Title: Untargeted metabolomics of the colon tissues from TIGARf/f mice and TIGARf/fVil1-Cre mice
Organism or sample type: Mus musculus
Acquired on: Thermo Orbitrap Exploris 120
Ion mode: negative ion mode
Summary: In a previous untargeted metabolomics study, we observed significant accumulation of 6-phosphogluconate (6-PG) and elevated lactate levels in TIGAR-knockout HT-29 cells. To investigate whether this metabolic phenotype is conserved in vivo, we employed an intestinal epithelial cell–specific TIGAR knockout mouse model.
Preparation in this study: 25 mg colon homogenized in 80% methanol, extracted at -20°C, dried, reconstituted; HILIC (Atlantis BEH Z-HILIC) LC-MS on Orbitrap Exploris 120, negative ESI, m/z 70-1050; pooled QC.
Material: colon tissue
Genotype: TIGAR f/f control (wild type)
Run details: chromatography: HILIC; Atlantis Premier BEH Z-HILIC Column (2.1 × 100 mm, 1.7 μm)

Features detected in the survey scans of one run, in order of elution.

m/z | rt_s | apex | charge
103.0037 | 236 | 1.6e6 | -
163.0248 | 236 | 9.6e5 | -
83.0251 | 236 | 7.4e5 | 1
161.0456 | 236 | 2.6e6 | -
143.0350 | 236 | 1.0e6 | -
119.0170 | 236 | 5.7e5 | -
99.0452 | 236 | 3.6e5 | -
146.0823 | 236 | 9.5e5 | 1
282.9684 | 236 | 4.5e5 | 1
163.0248 | 237 | 1.1e6 | -
83.0251 | 237 | 9.0e5 | -
105.0193 | 237 | 6.9e5 | -
75.0088 | 237 | 1.7e6 | -
212.0540 | 237 | 7.4e5 | -
88.0404 | 237 | 7.4e5 | -
221.0307 | 237 | 6.6e5 | 1
228.0280 | 237 | 5.8e5 | -
201.0255 | 237 | 5.2e5 | -
119.0170 | 237 | 4.6e5 | -
79.9573 | 237 | 8.9e5 | -
231.0025 | 237 | 3.6e5 | -
126.0032 | 237 | 2.2e6 | -
129.0194 | 237 | 1.0e6 | -
299.0651 | 237 | 5.0e5 | 1
131.0826 | 237 | 4.0e5 | -
215.0286 | 237 | 3.5e5 | -
293.0216 | 238 | 2.0e6 | 1
115.0037 | 238 | 1.2e6 | -
277.0476 | 238 | 1.0e6 | -
128.0354 | 238 | 7.9e5 | -
221.9844 | 238 | 7.3e5 | -
203.1037 | 238 | 5.9e5 | 1
224.9589 | 238 | 5.6e5 | -
179.0520 | 238 | 3.7e5 | -
336.0638 | 238 | 3.4e5 | -
79.9573 | 238 | 2.8e6 | -
165.0404 | 238 | 2.5e6 | -
71.0139 | 238 | 2.2e6 | 1
342.0261 | 238 | 1.1e6 | 1
149.0455 | 238 | 4.6e5 | -
179.0514 | 238 | 4.2e5 | -
206.0104 | 238 | 4.1e5 | -
208.9850 | 238 | 6.3e5 | -
326.0527 | 238 | 6.1e5 | -
139.0513 | 238 | 4.9e5 | -
507.1499 | 238 | 4.2e5 | -
101.0244 | 238 | 1.3e6 | -
596.9453 | 238 | 5.0e5 | -
163.0248 | 239 | 2.7e6 | -
75.0088 | 239 | 2.4e6 | 1
99.0088 | 239 | 1.2e6 | -
87.0087 | 239 | 1.1e6 | -
105.0194 | 239 | 9.4e5 | -
612.9190 | 239 | 7.1e5 | -
449.9482 | 239 | 5.2e5 | -
433.9741 | 239 | 3.3e5 | -
367.1047 | 239 | 3.3e5 | -
115.0037 | 239 | 3.6e6 | 1
574.9632 | 239 | 7.7e5 | -
333.0635 | 240 | 8.4e5 | -
300.0395 | 240 | 8.4e5 | -
289.0373 | 240 | 4.0e5 | -
129.0193 | 240 | 1.1e6 | -
111.0200 | 240 | 3.3e5 | -
335.0495 | 240 | 1.3e6 | -
168.0181 | 240 | 1.2e6 | -
266.9463 | 240 | 6.7e5 | -
288.9740 | 240 | 6.5e5 | -
96.0203 | 240 | 4.6e5 | -
248.9357 | 240 | 3.3e5 | -
539.0031 | 241 | 7.3e5 | -
912.0507 | 241 | 4.2e5 | -
789.0327 | 241 | 4.1e5 | -
101.0244 | 241 | 2.6e6 | -
332.0447 | 241 | 1.4e6 | 1
73.0295 | 241 | 1.2e6 | -
293.0329 | 241 | 1.2e6 | -
119.0350 | 241 | 8.2e5 | -
117.0194 | 241 | 7.3e5 | -
270.0653 | 241 | 4.5e5 | -
166.0179 | 241 | 4.7e5 | -
191.0197 | 242 | 3.2e6 | -
173.0092 | 242 | 3.9e5 | -
183.0663 | 242 | 3.9e5 | -
537.0071 | 242 | 2.1e6 | -
411.9922 | 242 | 1.4e6 | -
111.0088 | 242 | 7.0e5 | -
147.0186 | 243 | 4.5e5 | -
771.0623 | 243 | 4.2e5 | -
1005.1637 | 243 | 4.0e5 | -
507.1017 | 243 | 3.8e5 | -
81.9531 | 243 | 8.7e5 | -
793.0911 | 243 | 4.4e5 | -
89.0374 | 243 | 3.6e5 | -
116.0070 | 243 | 3.6e5 | -
250.0216 | 243 | 3.5e5 | -
606.9121 | 243 | 3.4e5 | -
749.0805 | 243 | 3.5e6 | 1
630.1208 | 243 | 3.2e6 | 1
505.1060 | 243 | 2.6e6 | -
125.0045 | 243 | 2.3e6 | -
874.0950 | 243 | 2.2e6 | 1
755.1354 | 243 | 2.0e6 | 1
880.1499 | 243 | 1.7e6 | 1
201.0710 | 243 | 1.1e6 | -
787.0364 | 243 | 8.2e5 | -
761.1902 | 243 | 5.5e5 | -
380.0911 | 243 | 1.3e6 | -
886.2048 | 243 | 6.4e5 | -
396.0183 | 243 | 5.9e5 | -
999.1094 | 243 | 5.6e5 | -
624.0660 | 244 | 3.1e6 | 1
203.0866 | 244 | 3.0e6 | -
106.9809 | 244 | 9.6e5 | -
299.0216 | 244 | 9.3e5 | -
662.0218 | 244 | 7.1e5 | -
80.9652 | 244 | 6.7e5 | -
270.0289 | 244 | 6.1e5 | -
511.1607 | 244 | 3.6e5 | -
244.9395 | 244 | 9.2e5 | -
521.0331 | 244 | 7.6e5 | -
203.0822 | 244 | 6.7e5 | -
636.1754 | 244 | 6.5e5 | -
506.1091 | 244 | 4.5e5 | -
130.0622 | 244 | 2.2e6 | -
226.9289 | 244 | 9.6e5 | -
319.0479 | 244 | 8.2e5 | -
83.0138 | 244 | 5.3e5 | -
272.0583 | 244 | 4.3e5 | -
112.9225 | 244 | 3.3e5 | -
87.0088 | 245 | 1.6e6 | -
133.0142 | 245 | 9.0e5 | -
339.0734 | 245 | 7.5e5 | -
353.0890 | 245 | 3.5e5 | -
71.0139 | 245 | 3.0e6 | -
147.0299 | 245 | 2.5e6 | 1
292.0845 | 245 | 4.5e5 | -
75.0088 | 246 | 2.9e6 | -
141.0169 | 246 | 1.4e6 | -
309.0635 | 246 | 6.4e5 | -
574.9631 | 246 | 4.7e5 | -
283.1137 | 246 | 3.6e5 | -
433.9740 | 246 | 3.4e5 | -
119.9761 | 246 | 2.4e6 | -
89.0437 | 246 | 1.8e6 | -
72.0091 | 246 | 1.8e6 | -
129.0194 | 246 | 1.5e6 | -
508.1289 | 246 | 9.2e5 | -
173.0091 | 246 | 5.7e5 | -
364.0913 | 246 | 5.4e5 | -
521.9833 | 246 | 4.8e5 | -
596.9452 | 246 | 3.5e5 | -
208.9849 | 246 | 1.5e6 | -
277.0588 | 246 | 1.1e6 | -
312.0371 | 246 | 9.8e5 | -
307.0671 | 246 | 7.7e5 | -
211.0013 | 246 | 5.9e5 | -
134.0472 | 246 | 4.2e5 | -
287.0763 | 246 | 4.1e5 | -
328.0111 | 246 | 3.6e5 | -
75.0088 | 246 | 2.8e6 | -
83.0251 | 246 | 6.8e5 | -
130.0510 | 246 | 4.7e5 | -
224.9589 | 246 | 3.8e5 | -
383.1138 | 247 | 2.0e6 | 1
142.9986 | 247 | 1.2e6 | -
282.0265 | 247 | 9.7e5 | -
378.1037 | 247 | 9.7e5 | 1
156.9909 | 247 | 5.0e5 | -
250.0181 | 247 | 4.5e5 | -
281.0215 | 247 | 2.4e6 | -
306.0807 | 247 | 2.2e6 | 1
239.0772 | 247 | 1.2e6 | -
320.0963 | 247 | 1.1e6 | -
542.2200 | 247 | 7.1e5 | -
149.0455 | 247 | 5.7e5 | -
430.1563 | 247 | 5.2e5 | -
220.0075 | 247 | 4.6e5 | -
304.0650 | 247 | 4.1e5 | -
501.1935 | 247 | 3.9e5 | -
119.0543 | 247 | 2.3e6 | 1
215.0649 | 247 | 1.1e6 | -
159.0023 | 247 | 6.4e5 | -
260.0883 | 247 | 5.7e5 | -
134.0472 | 247 | 3.8e5 | -
277.0633 | 247 | 3.4e5 | -
219.0025 | 247 | 3.3e5 | -
230.0645 | 247 | 1.3e6 | -
119.0170 | 247 | 5.0e5 | -
221.0306 | 247 | 3.4e5 | -
176.0096 | 247 | 3.3e5 | -
505.1002 | 248 | 1.4e6 | -
423.0969 | 248 | 1.2e6 | -
587.1035 | 248 | 1.1e6 | -
669.1066 | 248 | 8.2e5 | -
462.0370 | 248 | 7.8e5 | -
341.0936 | 248 | 6.2e5 | -
429.0533 | 248 | 4.3e5 | -
212.0653 | 248 | 1.1e6 | -
626.0433 | 248 | 9.2e5 | -
